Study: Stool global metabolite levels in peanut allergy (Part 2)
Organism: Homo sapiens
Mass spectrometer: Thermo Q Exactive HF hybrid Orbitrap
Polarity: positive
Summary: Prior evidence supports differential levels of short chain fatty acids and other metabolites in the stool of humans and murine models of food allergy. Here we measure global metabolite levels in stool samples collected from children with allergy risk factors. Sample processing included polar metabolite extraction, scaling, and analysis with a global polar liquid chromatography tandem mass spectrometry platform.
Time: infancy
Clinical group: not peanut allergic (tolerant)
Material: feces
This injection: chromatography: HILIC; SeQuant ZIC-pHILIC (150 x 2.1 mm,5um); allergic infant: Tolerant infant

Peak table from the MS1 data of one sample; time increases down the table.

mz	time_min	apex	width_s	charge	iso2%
358.2573	2.91	1.5e5	22	-	-
312.2540	2.91	1.4e5	9	-	-
534.3502	2.91	1.4e5	20	-	-
344.2325	2.91	1.4e5	11	-	-
312.3267	2.91	1.3e5	11	-	-
314.2783	2.91	1.3e5	12	-	-
390.2833	2.91	1.2e5	16	-	-
378.2650	2.91	1.0e5	20	-	-
293.2119	2.94	5.2e5	15	1	-
259.1912	2.94	4.4e5	17	1	-
346.2965	2.94	2.8e5	14	1	-
284.2659	2.94	2.5e5	19	-	-
288.2540	2.94	2.2e5	12	-	-
358.2602	2.94	2.1e5	17	-	-
363.2914	2.94	1.9e5	18	-	-
374.3280	2.94	1.9e5	20	-	-
310.2452	2.94	1.8e5	17	-	-
334.2945	2.94	1.6e5	12	-	-
357.2287	2.94	1.6e5	20	-	-
165.0914	2.94	1.5e5	22	-	-
291.2331	2.94	1.5e5	19	-	-
390.2507	2.94	1.4e5	14	-	-
105.0704	2.94	1.3e5	15	-	-
272.2010	2.94	1.3e5	15	-	-
329.2698	2.94	1.3e5	13	-	-
338.3066	2.94	1.2e5	16	-	-
398.2539	2.94	1.2e5	17	-	-
446.2598	2.94	1.2e5	25	-	-
304.2118	2.94	1.1e5	12	-	-
269.2488	2.94	1.1e5	20	-	-
354.2625	2.94	1.0e5	28	-	-
277.2167	2.97	4.4e5	19	1	-
322.2746	2.97	4.4e5	17	1	-
325.2378	2.97	3.9e5	16	1	-
259.1903	2.97	3.1e5	17	1	-
374.2521	2.97	2.3e5	12	-	-
388.1819	2.97	1.9e5	16	-	-
298.2448	2.97	1.5e5	19	-	-
340.2859	2.97	1.5e5	18	-	-
317.2683	2.97	1.5e5	14	-	-
